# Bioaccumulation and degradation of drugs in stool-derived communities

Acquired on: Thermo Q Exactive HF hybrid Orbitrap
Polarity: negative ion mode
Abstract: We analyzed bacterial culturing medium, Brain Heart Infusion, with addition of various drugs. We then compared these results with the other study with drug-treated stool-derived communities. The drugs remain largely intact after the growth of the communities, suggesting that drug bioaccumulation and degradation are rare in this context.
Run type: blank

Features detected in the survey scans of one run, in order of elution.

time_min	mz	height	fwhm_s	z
0.68	103.9194	6.1e4	10	-
0.68	376.8125	4.4e4	8	-
0.68	128.0090	4.2e4	8	-
0.68	193.1392	3.8e4	8	-
0.68	121.0399	3.6e4	4	-
0.68	240.9251	3.5e4	6	-
0.68	185.0452	3.1e4	2	-
0.68	134.0136	3.0e4	2	-
0.69	258.9160	2.3e5	12	-
0.69	224.9086	1.5e5	5	-
0.69	339.0212	9.7e4	6	-
0.69	399.0273	3.4e4	5	-
0.69	330.8072	2.6e4	2	-
0.69	241.8990	2.7e5	5	-
0.69	216.8768	2.3e5	6	-
0.69	112.9634	2.1e5	2	-
0.69	197.8894	1.3e5	7	-
0.69	163.9282	1.2e5	6	-
0.69	191.9279	6.6e4	7	-
0.69	109.0099	6.2e4	9	-
0.69	233.0043	5.6e4	7	-
0.69	212.8844	5.3e4	4	-
0.69	261.0779	4.4e4	5	-
0.69	325.8622	3.8e4	3	-
0.69	337.8615	3.0e4	2	-
0.69	195.9056	2.8e4	4	-
0.70	111.0080	2.0e5	3	-
0.70	191.8547	1.1e5	7	-
0.70	238.8582	7.0e4	5	-
0.70	275.9061	6.8e4	7	-
0.70	190.8787	6.0e4	10	-
0.70	199.8865	4.9e4	5	-
0.70	225.0380	4.6e4	4	-
0.70	227.0560	4.5e4	7	-
0.70	139.0005	3.0e4	7	-
0.71	189.0401	1.6e5	3	-
0.71	197.9629	9.0e4	6	-
0.71	278.0681	5.3e4	5	-
0.71	308.8640	4.2e4	9	-
0.71	180.9726	4.2e4	10	-
0.71	240.8553	3.4e4	9	-
0.71	326.9034	3.4e4	3	-
0.71	98.9060	3.4e4	7	-
0.71	265.8774	1.2e5	7	-
0.71	85.0286	9.6e4	4	-
0.71	315.8334	6.4e4	11	-
0.71	109.0399	6.0e4	28	-
0.71	265.0107	5.0e4	13	-
0.71	153.0300	4.5e4	2	-
0.71	238.9950	3.9e4	8	-
0.71	301.0483	3.7e4	7	-
0.71	399.0101	3.6e4	10	-
0.71	383.0343	3.6e4	4	-
0.71	368.9998	3.4e4	6	-
0.71	164.9964	3.3e4	3	-
0.72	188.9489	1.7e5	2	-
0.72	362.9934	6.0e4	3	-
0.72	144.9587	4.3e4	1	-
0.72	79.9564	3.6e4	7	-
0.72	96.9688	2.7e4	2	-
0.73	226.9782	7.6e4	6	-
0.73	157.0111	7.3e4	5	-
0.73	307.0195	6.2e4	6	-
0.73	379.0222	3.4e4	4	-
0.73	346.0030	1.5e5	9	-
0.73	267.0263	4.0e4	5	-
0.73	269.0422	3.9e4	6	-
0.73	433.0483	3.5e4	3	-
0.74	159.0292	2.1e5	4	-
0.74	187.0608	2.0e5	7	-
0.74	335.9742	1.5e5	8	-
0.74	397.0003	1.4e5	6	-
0.74	377.1805	1.1e5	2	-
0.74	91.0193	8.2e4	4	-
0.74	331.0127	5.3e4	3	-
0.74	222.9834	3.9e4	12	-
0.75	199.0608	1.7e5	10	-
0.75	474.9429	9.8e4	8	-
0.75	97.0286	8.9e4	4	-
0.75	403.9353	8.7e4	7	-
0.75	235.0033	8.7e4	3	-
0.75	267.0438	7.7e4	7	-
0.75	142.9954	6.8e4	6	-
0.75	254.9899	6.3e4	8	-
0.75	170.9870	6.2e4	17	-
0.75	395.0346	6.0e4	11	-
0.75	231.0510	6.0e4	7	-
0.75	141.0162	5.3e4	6	-
0.75	247.1189	4.8e4	5	-
0.75	201.1242	4.0e4	3	-
0.75	393.0186	4.0e4	3	-
0.75	295.0208	3.8e4	5	-
0.75	417.0189	3.4e4	3	-
0.75	291.2002	2.1e5	8	1
0.75	305.2157	1.4e5	7	-
0.75	363.0284	1.0e5	8	-
0.75	99.0079	1.0e5	25	-
0.75	173.0225	8.8e4	7	-
0.75	274.9963	8.3e4	9	-
0.75	149.9938	6.8e4	6	-
0.75	447.0281	6.3e4	3	-
0.75	265.0305	5.9e4	5	-
0.75	285.0170	5.8e4	55	-
0.75	351.0282	5.8e4	5	-
0.75	118.9918	5.7e4	20	-
0.75	252.0733	5.7e4	8	-
0.75	297.0368	5.5e4	10	-
0.75	296.9989	5.0e4	3	-
0.75	142.9920	4.1e4	2	-
0.76	277.1844	2.6e5	8	-
0.76	369.0447	2.5e5	2	-
0.76	230.9597	1.9e5	2	-
0.76	165.0188	1.5e5	5	-
0.76	337.1067	1.5e5	3	-
0.76	194.9882	1.5e5	77	-
0.76	261.0980	1.1e5	6	-
0.76	320.9810	9.9e4	8	-
0.76	283.0212	8.9e4	12	-
0.76	317.0065	8.5e4	8	-
0.76	315.0277	8.2e4	10	-
0.76	204.9927	8.1e4	10	-
0.76	253.0306	7.6e4	8	-
0.76	405.9323	7.5e4	6	-
0.76	286.9960	7.2e4	5	-
0.76	117.0743	6.7e4	10	-
0.76	98.9550	5.9e4	12	-
0.76	68.0132	5.1e4	5	-
0.76	386.9713	5.0e4	3	-
0.76	136.0397	4.2e4	11	-
0.77	140.9854	1.7e5	9	-
0.77	205.0088	1.1e5	27	-
0.77	313.0319	1.1e5	7	-
0.77	193.0088	8.7e4	11	-
0.77	307.0026	8.1e4	10	-
0.77	461.0435	6.6e4	3	-
0.77	413.0255	6.5e4	14	-
0.77	419.0335	6.5e4	6	-
0.77	341.1403	6.3e4	3	-
0.77	343.0215	6.0e4	3	-
0.77	319.2313	6.0e4	8	-
0.77	92.0246	4.1e4	4	-
0.77	140.9961	3.9e4	6	-
0.78	484.0869	1.4e5	6	-
0.78	195.8105	1.0e5	5	-
0.78	469.0990	9.3e4	6	-
0.78	207.0695	7.9e4	3	-
0.78	217.0128	7.2e4	9	-
0.78	251.0150	6.3e4	5	-
0.78	385.0309	5.8e4	7	-
0.78	427.0408	5.2e4	8	-
0.78	417.0365	4.9e4	4	-
0.78	399.0465	4.6e4	5	-
0.78	114.9333	4.6e4	5	-
0.78	215.0560	1.9e5	14	-
0.78	285.0077	1.6e5	6	-
0.78	347.9181	1.2e5	6	-
0.78	95.0242	9.4e4	18	-
0.78	267.0097	9.0e4	6	-
0.78	289.1297	7.5e4	3	-
0.78	189.0175	7.4e4	9	-
0.78	93.0072	7.1e4	9	-
0.78	341.0046	6.9e4	62	-
0.78	388.1481	6.9e4	4	-
0.78	289.0933	6.7e4	6	-
0.78	263.0352	6.0e4	3	-
0.78	347.0167	5.5e4	6	-
0.79	349.0127	1.4e5	6	-
0.79	100.0032	1.2e5	7	-
0.79	136.8623	1.2e5	5	-
0.79	405.1280	1.1e5	3	-
0.79	279.0847	1.1e5	4	-
0.79	450.0944	1.0e5	5	-
0.79	96.9592	1.0e5	36	-
0.79	249.0189	8.4e4	7	-
0.79	465.1015	8.1e4	5	-
0.79	138.0855	7.8e4	4	-
0.79	328.0060	7.6e4	4	-
0.79	132.0295	7.3e4	24	-
0.79	567.1498	6.5e4	4	-
0.79	164.9999	6.0e4	4	-
0.79	336.9930	5.3e4	6	-
0.79	121.0098	4.6e4	4	-
0.79	303.9789	4.5e4	3	-
0.80	329.1404	2.6e5	3	-
0.80	245.0665	1.3e5	4	-
0.80	535.0845	1.3e5	4	-
0.80	312.0105	1.2e5	7	-
0.80	353.0244	1.2e5	9	-
0.80	91.7927	1.1e5	3	-
0.80	281.0255	1.0e5	8	-
0.80	313.0119	9.7e4	10	-
0.80	253.0106	9.0e4	5	-
0.80	373.0111	8.6e4	17	-
0.80	284.9998	7.9e4	5	-
0.80	175.0607	7.8e4	4	-
0.80	265.1480	7.8e4	7	-
0.80	327.0687	7.2e4	6	-
0.80	229.1556	7.0e4	13	-
0.80	187.1083	6.9e4	6	-
0.80	111.0057	6.9e4	51	-
